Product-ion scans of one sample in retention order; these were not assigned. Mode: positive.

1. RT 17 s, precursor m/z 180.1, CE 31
105.2 5
123.2 5
132.2 4
133.1 39
134.1 44
135.1 16
137.1 3
147.1 3
151.0 11
152.1 5
161.1 14
162.0 32
163.1 100
165.1 3

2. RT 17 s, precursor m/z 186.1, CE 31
77.1 7
95.1 9
104.1 11
110.0 21
120.1 12
123.2 10
139.1 15
143.0 18
151.2 8
157.1 12
167.1 56
168.3 27
169.1 46
170.0 100

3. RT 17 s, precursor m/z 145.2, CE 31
85.1 100
86.2 7
102.0 3
103.2 6
127.0 46

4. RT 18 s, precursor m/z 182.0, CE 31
105.1 8
123.1 4
133.1 43
134.1 100
135.1 37
136.1 6
139.2 3
140.2 4
149.1 3
153.1 3
162.0 4
163.2 17
164.0 39
165.1 4

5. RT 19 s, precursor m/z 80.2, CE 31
80.2 100

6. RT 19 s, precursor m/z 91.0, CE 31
73.1 100

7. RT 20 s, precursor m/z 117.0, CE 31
59.1 100
70.1 23
71.2 3
72.1 2
75.2 5
85.1 3
88.1 2
89.2 2
98.1 4
99.1 13

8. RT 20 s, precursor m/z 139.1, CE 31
81.1 4
83.1 9
93.2 3
95.1 7
111.1 3
121.1 100
122.1 3

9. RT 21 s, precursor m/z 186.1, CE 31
77.1 6
95.1 7
104.1 9
110.1 21
120.2 12
123.1 9
139.1 15
143.0 14
151.2 8
157.1 13
167.1 51
168.3 18
169.1 50
170.0 100

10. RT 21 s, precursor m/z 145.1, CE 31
85.1 100
86.1 7
102.0 3
103.2 7
127.1 44

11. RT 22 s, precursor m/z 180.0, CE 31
105.1 7
122.9 3
132.1 4
133.1 37
134.1 46
135.2 13
138.2 3
147.0 6
148.0 4
151.0 14
152.0 6
161.1 11
162.0 25
163.1 100

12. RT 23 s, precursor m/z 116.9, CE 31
59.1 100
70.1 48
71.1 4
72.2 4
74.1 2
75.2 7
84.1 3
85.1 10
88.1 5
89.1 6
98.2 9
99.1 24
100.1 3

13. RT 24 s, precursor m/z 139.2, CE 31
81.2 4
83.2 11
93.2 5
95.1 9
97.2 2
111.2 2
121.1 100
122.2 3

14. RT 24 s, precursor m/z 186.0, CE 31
95.1 10
104.1 11
110.1 25
120.0 12
123.2 10
139.1 18
142.9 20
151.2 6
157.1 13
158.2 6
167.1 59
168.2 28
169.1 62
170.0 100

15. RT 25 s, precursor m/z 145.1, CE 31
85.1 100
86.2 6
102.0 3
103.1 6
127.0 45

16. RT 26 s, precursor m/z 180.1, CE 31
105.2 5
123.1 3
132.1 3
133.1 44
134.1 46
135.1 13
138.2 3
147.0 4
148.1 3
151.1 11
152.0 6
161.1 13
162.0 23
163.1 100

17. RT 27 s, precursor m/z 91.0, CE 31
73.1 100

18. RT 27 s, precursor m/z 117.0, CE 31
59.1 100
70.1 46
71.1 4
72.2 4
74.2 3
75.2 7
84.1 5
85.0 12
88.1 6
89.2 4
98.0 9
99.1 24

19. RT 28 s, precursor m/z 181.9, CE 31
123.2 5
133.2 49
134.2 100
135.1 45
136.1 7
138.2 3
140.1 4
149.1 8
153.1 3
154.2 2
162.0 2
163.1 17
164.0 20
165.1 3

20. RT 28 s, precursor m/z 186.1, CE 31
77.2 6
95.0 10
104.1 8
110.1 18
120.0 12
123.2 11
139.1 11
142.9 17
151.1 9
157.2 11
167.1 44
168.3 21
169.1 62
170.1 100

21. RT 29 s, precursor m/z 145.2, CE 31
85.1 100
86.1 6
103.2 5
127.1 42

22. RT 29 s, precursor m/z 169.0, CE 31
95.2 2
107.1 8
109.1 7
122.1 2
123.1 18
124.2 2
125.1 2
133.2 3
137.0 3
140.2 6
141.2 73
150.3 14
151.1 100
152.1 9

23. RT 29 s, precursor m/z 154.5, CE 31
81.2 5
93.1 21
95.2 13
97.2 6
108.1 13
109.1 32
110.1 20
111.1 10
113.0 8
123.1 9
126.1 6
127.1 12
136.0 100
137.1 77

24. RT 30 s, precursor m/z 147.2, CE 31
58.2 4
72.2 53
73.2 3
75.1 26
112.1 13
129.1 100
130.2 13

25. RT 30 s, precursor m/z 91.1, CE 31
59.0 2
73.2 100
78.0 2
91.2 3

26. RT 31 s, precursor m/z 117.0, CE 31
59.1 100
70.1 54
71.1 4
72.1 5
74.2 3
75.2 9
84.2 5
85.1 16
88.1 7
89.2 7
98.2 11
99.1 21
107.2 2
108.0 3

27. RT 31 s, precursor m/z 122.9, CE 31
57.1 20
67.2 8
74.1 3
79.1 27
81.1 100
93.2 5
94.2 25
95.1 90
100.1 3
104.0 16
105.0 34
112.7 4
114.5 10
123.1 10

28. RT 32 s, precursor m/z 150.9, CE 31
93.2 5
107.1 41
109.1 12
117.1 2
118.1 4
119.0 3
121.1 2
122.1 6
123.1 35
126.8 7
131.3 3
132.1 26
133.1 100
150.9 3

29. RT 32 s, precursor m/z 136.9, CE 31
81.1 8
90.3 7
91.1 28
93.1 51
95.3 30
104.2 10
105.1 9
107.1 12
108.2 13
109.1 36
118.0 100
119.0 68
127.6 6
128.5 10

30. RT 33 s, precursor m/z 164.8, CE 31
108.1 7
117.2 7
118.0 29
121.1 14
123.2 8
131.9 100
133.0 20
134.1 47
136.1 14
137.2 9
146.0 82
147.0 75
150.0 8
165.0 10

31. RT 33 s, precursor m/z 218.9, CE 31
200.9 100
218.9 6

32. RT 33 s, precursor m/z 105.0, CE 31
87.2 100

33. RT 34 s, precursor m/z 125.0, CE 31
69.2 2
82.3 3
85.0 18
91.6 3
93.1 3
97.2 7
98.1 6
99.1 2
101.8 3
103.2 3
106.2 2
107.2 3
115.2 100
116.3 4

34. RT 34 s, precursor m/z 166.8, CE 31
60.2 18
107.2 10
112.1 8
120.2 15
121.2 22
123.1 42
125.1 17
135.0 42
136.6 65
138.3 16
139.1 35
148.2 41
149.0 100
157.8 55

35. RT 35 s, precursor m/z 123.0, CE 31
57.2 30
69.1 5
78.0 11
79.1 32
81.2 100
89.0 4
94.4 12
95.1 63
96.0 9
99.7 3
103.1 7
105.1 7
108.6 13
123.1 82

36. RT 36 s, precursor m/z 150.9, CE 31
93.2 9
105.2 5
107.1 31
108.3 7
109.2 12
122.1 10
123.2 100
124.2 6
127.2 27
131.1 6
132.0 61
133.1 69
134.1 4
142.2 5

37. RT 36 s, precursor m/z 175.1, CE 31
60.1 47
70.2 6
112.0 5
114.2 3
116.1 49
130.1 35
140.1 3
157.1 75
158.1 100
159.2 2

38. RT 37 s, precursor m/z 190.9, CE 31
123.0 100

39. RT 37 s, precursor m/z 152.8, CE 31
85.0 54
95.1 12
106.7 14
107.3 15
109.2 99
111.2 10
124.3 7
125.0 52
134.2 16
135.2 100
136.0 49
144.8 24

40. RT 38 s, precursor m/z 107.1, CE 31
60.2 65
61.3 16
79.3 3
88.2 41
106.9 100

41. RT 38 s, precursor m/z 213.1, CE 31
195.1 15
196.1 100

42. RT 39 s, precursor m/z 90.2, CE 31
72.1 100

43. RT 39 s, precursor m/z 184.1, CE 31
60.2 13
71.2 3
86.1 100
87.2 6
125.1 27
166.1 3

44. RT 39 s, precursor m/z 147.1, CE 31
130.1 100

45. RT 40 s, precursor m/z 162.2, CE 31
60.1 100
61.2 4
85.1 7
102.2 31
103.1 98
104.1 4

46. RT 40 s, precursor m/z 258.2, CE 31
104.2 100

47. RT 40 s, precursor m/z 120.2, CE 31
74.1 95
102.1 100

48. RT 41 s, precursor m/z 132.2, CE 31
86.1 100
87.1 5
114.1 6

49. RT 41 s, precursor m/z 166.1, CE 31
56.1 6
74.1 37
75.1 100
102.1 5
120.1 2
131.1 6
147.9 8
149.0 75

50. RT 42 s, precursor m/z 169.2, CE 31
56.1 7
72.1 4
74.1 46
75.1 4
77.1 27
78.1 100
102.1 4
123.1 3
133.0 2
134.2 6
141.1 2
150.1 3
151.1 32
152.1 84

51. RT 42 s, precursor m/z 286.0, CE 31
268.0 100

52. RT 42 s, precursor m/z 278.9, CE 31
205.1 2
225.0 3
243.1 16
261.0 100

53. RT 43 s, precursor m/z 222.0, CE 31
186.1 2
204.1 100

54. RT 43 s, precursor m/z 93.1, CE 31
57.1 7
75.2 100

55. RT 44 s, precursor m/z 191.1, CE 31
57.1 2
75.1 6
93.0 100
99.0 11

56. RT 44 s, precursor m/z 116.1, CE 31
70.1 100

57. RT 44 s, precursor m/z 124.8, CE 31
55.1 9
64.1 9
80.3 15
81.2 34
82.1 22
83.2 20
84.2 26
95.4 18
96.2 17
97.2 100
98.2 11
106.1 31
107.2 45
125.2 22

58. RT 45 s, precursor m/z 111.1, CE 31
69.3 100
83.1 23
103.1 42

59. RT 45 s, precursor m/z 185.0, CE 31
75.2 5
86.1 7
93.1 100
110.2 4
125.1 2
139.2 4
167.2 7

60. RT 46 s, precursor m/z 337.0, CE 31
116.1 100
204.1 5
222.0 43
261.0 2
262.1 4
319.1 3

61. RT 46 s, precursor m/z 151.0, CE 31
88.1 4
89.2 3
93.2 11
95.1 4
105.2 4
107.2 100
109.2 20
122.2 12
123.1 91
124.2 4
131.1 6
132.1 20
133.1 34
134.2 3

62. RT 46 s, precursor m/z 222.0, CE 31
204.1 100

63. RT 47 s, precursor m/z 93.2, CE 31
57.1 6
75.2 100

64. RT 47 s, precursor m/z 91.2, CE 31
59.3 100

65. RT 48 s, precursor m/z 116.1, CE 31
70.1 100

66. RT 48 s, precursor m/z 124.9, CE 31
67.1 7
68.1 11
69.1 13
79.2 13
81.2 24
82.2 13
83.3 23
95.1 12
96.2 18
97.2 100
106.1 17
107.2 77
108.1 12
125.2 10

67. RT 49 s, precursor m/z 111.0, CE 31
55.1 8
57.1 3
67.2 27
68.0 9
69.2 100
81.3 6
82.2 12
83.1 81
93.2 98
94.1 17
95.3 7
111.0 16

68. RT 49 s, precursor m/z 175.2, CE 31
70.2 3
112.1 100
115.1 3
129.0 75
157.1 28
158.2 3

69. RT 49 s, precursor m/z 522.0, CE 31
324.9 68
343.0 4
485.8 14
486.6 100
504.2 2
504.8 9

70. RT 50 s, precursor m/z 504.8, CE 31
203.1 10
271.1 16
281.1 12
298.8 3
324.8 100
325.8 16
335.7 5
342.1 12
376.3 4
450.9 20
470.1 6
486.5 47
487.1 27
488.4 4

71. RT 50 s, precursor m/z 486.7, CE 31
147.4 14
152.1 14
152.9 18
162.9 8
203.0 9
223.2 23
224.0 28
234.7 13
237.2 6
323.1 13
325.0 100
467.2 16
468.2 6
469.3 32

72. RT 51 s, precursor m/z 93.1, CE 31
57.2 7
75.2 100

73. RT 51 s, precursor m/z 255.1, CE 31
123.1 100

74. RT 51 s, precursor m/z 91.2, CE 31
73.4 100

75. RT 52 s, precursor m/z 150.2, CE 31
90.2 8
93.2 6
103.1 13
104.2 31
107.0 5
109.3 5
112.0 5
121.2 7
122.3 19
123.2 68
131.2 38
132.0 100
133.0 32
150.0 87

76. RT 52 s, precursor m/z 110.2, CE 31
67.1 12
81.2 5
82.1 7
83.1 4
93.1 100

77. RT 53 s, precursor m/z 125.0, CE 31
68.1 17
69.1 15
70.1 6
81.1 18
82.2 9
83.1 11
84.1 8
96.3 17
97.2 74
98.3 6
106.0 24
107.1 100
108.1 15
125.2 11

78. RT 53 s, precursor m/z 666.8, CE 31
325.2 40
326.8 25
422.9 52
446.2 66
530.5 20
537.2 45
577.3 100
647.1 44
648.2 70
649.3 35

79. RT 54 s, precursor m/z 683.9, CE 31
221.2 24
235.9 20
325.0 28
341.0 73
428.8 100
445.3 24
486.6 45
512.3 21
538.4 19
544.8 32
554.2 22
647.2 41
648.2 18
666.8 20

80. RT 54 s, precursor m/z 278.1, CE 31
260.1 100

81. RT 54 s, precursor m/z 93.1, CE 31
57.1 9
75.1 100

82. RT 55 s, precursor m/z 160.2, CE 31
55.1 2
60.1 73
83.0 7
101.1 100
102.1 4

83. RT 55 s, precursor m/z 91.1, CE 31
71.8 100

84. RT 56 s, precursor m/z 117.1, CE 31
59.1 44
70.1 100
71.1 10
72.2 2
75.2 3
85.1 3
89.1 3
98.1 3
99.1 15
100.1 2

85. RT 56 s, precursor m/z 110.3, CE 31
67.2 3
81.1 3
82.2 5
83.2 3
93.1 100

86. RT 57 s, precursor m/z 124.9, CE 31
68.1 16
69.2 11
79.2 7
81.1 21
82.1 14
82.9 4
84.2 4
95.3 4
96.0 19
97.1 38
106.0 13
107.2 100
108.1 12
125.1 7

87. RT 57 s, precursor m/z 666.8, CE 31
341.9 34
561.1 78
648.0 100
649.4 68

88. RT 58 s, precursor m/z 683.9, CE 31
288.9 2
324.9 67
341.0 3
429.1 6
450.8 2
485.2 5
486.4 100
487.0 40
504.6 7
572.5 3
647.9 13
648.8 66
665.5 5
666.8 20

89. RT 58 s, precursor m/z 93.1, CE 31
57.1 13
59.0 2
75.0 100

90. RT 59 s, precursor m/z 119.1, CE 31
72.1 100
73.1 23

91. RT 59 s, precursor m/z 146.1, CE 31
60.2 15
85.2 4
86.1 26
87.1 93
104.1 74
105.1 3
111.1 3
128.1 100
129.0 53
146.1 2

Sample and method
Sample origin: Rattus norvegicus
Acquired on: Thermo Q Exactive Orbitrap
Sample: material: brain tissue; method: positive mode, reversed phase C18-PFP; chromatography: Reversed phase; ACE Excel 2 C18-PFP (100 x 2.1mm, 2um)
Project: Cocaine administration and withdrawal
Accession: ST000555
